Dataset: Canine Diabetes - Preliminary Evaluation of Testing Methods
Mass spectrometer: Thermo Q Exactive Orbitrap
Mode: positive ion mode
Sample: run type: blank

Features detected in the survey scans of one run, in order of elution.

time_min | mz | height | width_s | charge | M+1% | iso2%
16.22 | 140.0816 | 2.2e5 | 1 | - | - | -
16.23 | 88.5089 | 8.5e4 | 4 | - | - | -
16.23 | 110.8971 | 7.9e4 | 2 | - | - | -
16.23 | 111.1423 | 9.8e4 | 2 | - | - | -
16.23 | 70.9910 | 2.0e5 | 3 | - | - | -
16.24 | 157.0857 | 1.8e5 | 105 | - | - | -
16.25 | 103.0863 | 1.9e5 | 2 | - | - | -
16.25 | 113.0704 | 1.8e5 | 1 | - | - | -
16.25 | 111.0508 | 3.4e5 | 31 | - | - | -
16.25 | 704.2098 | 7.3e4 | 4 | 1 | 44 | -
16.26 | 84.0576 | 1.1e5 | 4 | - | - | -
16.27 | 91.0084 | 4.5e5 | 7 | - | - | -
16.27 | 78.9987 | 1.1e5 | 15 | - | - | -
16.27 | 114.5181 | 1.1e5 | 14 | - | - | -
16.27 | 84.0575 | 9.4e4 | 1 | - | - | -
16.27 | 703.2125 | 7.8e4 | 5 | - | - | -
16.28 | 85.0760 | 4.7e5 | 1 | - | - | -
16.28 | 92.0062 | 1.3e5 | 2 | - | - | -
16.28 | 81.5204 | 3.2e5 | 6 | - | - | -
16.29 | 702.2120 | 1.2e5 | 5 | - | - | -
16.29 | 110.8975 | 7.2e4 | 2 | - | - | -
16.29 | 70.9910 | 1.7e5 | 1 | - | - | -
16.30 | 140.0816 | 1.9e5 | 1 | - | - | -
16.31 | 113.0704 | 5.7e5 | 1 | - | - | -
16.31 | 99.0552 | 5.1e5 | 1 | - | - | -
16.31 | 89.0081 | 3.9e5 | 3 | - | - | -
16.31 | 91.0083 | 3.8e5 | 3 | - | - | -
16.31 | 128.1180 | 3.5e5 | 1 | - | - | -
16.31 | 81.0447 | 3.4e5 | 1 | - | - | -
16.31 | 87.0553 | 3.0e5 | 1 | - | - | -
16.31 | 126.1024 | 2.8e5 | 1 | - | - | -
16.31 | 122.0710 | 1.9e5 | 2 | - | - | -
16.31 | 128.0819 | 1.6e5 | 1 | - | - | -
16.31 | 91.0055 | 1.5e5 | 8 | - | - | -
16.31 | 112.0865 | 1.5e5 | 1 | - | - | -
16.31 | 101.0344 | 1.2e5 | 1 | - | - | -
16.31 | 115.0862 | 1.2e5 | 1 | - | - | -
16.31 | 163.0975 | 1.1e5 | 3 | - | - | -
16.31 | 98.0712 | 1.1e5 | 1 | - | - | -
16.31 | 99.0916 | 1.0e5 | 1 | - | - | -
16.31 | 84.0576 | 1.0e5 | 2 | - | - | -
16.31 | 108.0682 | 9.9e4 | 2 | - | - | -
16.31 | 153.1133 | 9.1e4 | 1 | - | - | -
16.31 | 142.0974 | 8.6e4 | 1 | - | - | -
16.31 | 131.0816 | 7.7e4 | 1 | - | - | -
16.31 | 115.0502 | 7.7e4 | 3 | - | - | -
16.31 | 70.9910 | 1.8e5 | 2 | - | - | -
16.31 | 114.5178 | 9.1e4 | 4 | - | - | -
16.31 | 101.0598 | 8.8e4 | 9 | - | - | -
16.31 | 93.5030 | 8.7e4 | 2 | - | - | -
16.31 | 125.0960 | 6.9e4 | 5 | - | - | -
16.32 | 90.0085 | 6.7e4 | 2 | - | - | -
16.32 | 89.0081 | 4.2e5 | 1 | - | - | -
16.32 | 103.0864 | 3.6e5 | 1 | - | - | -
16.32 | 113.0705 | 3.3e5 | 1 | - | - | -
16.32 | 102.0659 | 9.6e4 | 3 | - | - | -
16.32 | 423.2505 | 7.8e4 | 7 | - | - | -
16.32 | 101.0114 | 6.9e4 | 3 | - | - | -
16.33 | 91.0083 | 3.7e5 | 1 | - | - | -
16.34 | 467.3156 | 4.7e5 | 21 | - | - | -
16.34 | 92.0063 | 1.4e5 | 7 | - | - | -
16.34 | 81.5204 | 3.0e5 | 1 | - | - | -
16.34 | 103.0864 | 2.5e5 | 1 | - | - | -
16.34 | 108.0558 | 7.3e4 | 12 | - | - | -
16.35 | 113.0704 | 3.9e5 | 1 | - | - | -
16.35 | 128.0818 | 1.3e5 | 1 | - | - | -
16.35 | 84.0575 | 9.8e4 | 2 | - | - | -
16.35 | 311.2208 | 8.4e4 | 33 | - | - | -
16.36 | 468.3190 | 1.5e5 | 21 | - | - | -
16.36 | 91.0082 | 3.5e5 | 1 | - | - | -
16.36 | 81.5204 | 2.5e5 | 1 | - | - | -
16.37 | 101.0598 | 8.2e4 | 2 | - | - | -
16.37 | 93.5030 | 9.6e4 | 3 | - | - | -
16.37 | 70.9910 | 1.9e5 | 4 | - | - | -
16.38 | 292.1564 | 1.4e5 | 14 | - | - | -
16.38 | 462.3602 | 1.3e5 | 17 | 1 | 31 | -
16.38 | 78.9987 | 9.5e4 | 22 | - | - | -
16.38 | 99.0552 | 5.3e5 | 1 | - | - | -
16.38 | 113.0705 | 4.0e5 | 1 | - | - | -
16.38 | 103.0864 | 3.7e5 | 1 | - | - | -
16.38 | 128.1181 | 3.6e5 | 1 | - | - | -
16.38 | 81.5204 | 2.7e5 | 2 | - | - | -
16.38 | 126.1025 | 2.6e5 | 1 | - | - | -
16.38 | 93.5030 | 9.6e4 | 3 | - | - | -
16.38 | 573.4895 | 7.1e4 | 3 | - | - | -
16.38 | 108.0685 | 7.0e4 | 2 | - | - | -
16.39 | 446.3369 | 8.7e4 | 21 | - | - | -
16.40 | 89.0081 | 3.6e5 | 2 | - | - | -
16.40 | 445.3337 | 3.1e5 | 21 | - | - | -
16.40 | 114.5181 | 1.1e5 | 5 | - | - | -
16.41 | 84.0575 | 1.1e5 | 2 | - | - | -
16.41 | 85.0760 | 4.7e5 | 1 | - | - | -
16.41 | 422.2894 | 8.5e4 | 5 | - | - | -
16.41 | 81.5204 | 2.8e5 | 1 | - | - | -
16.42 | 91.0084 | 4.1e5 | 3 | - | - | -
16.42 | 427.2444 | 9.0e4 | 6 | - | - | -
16.42 | 111.1423 | 6.7e4 | 2 | - | - | -
16.42 | 128.1181 | 3.6e5 | 1 | - | - | -
16.42 | 126.1025 | 3.5e5 | 1 | - | - | -
16.42 | 103.0864 | 2.3e5 | 1 | - | - | -
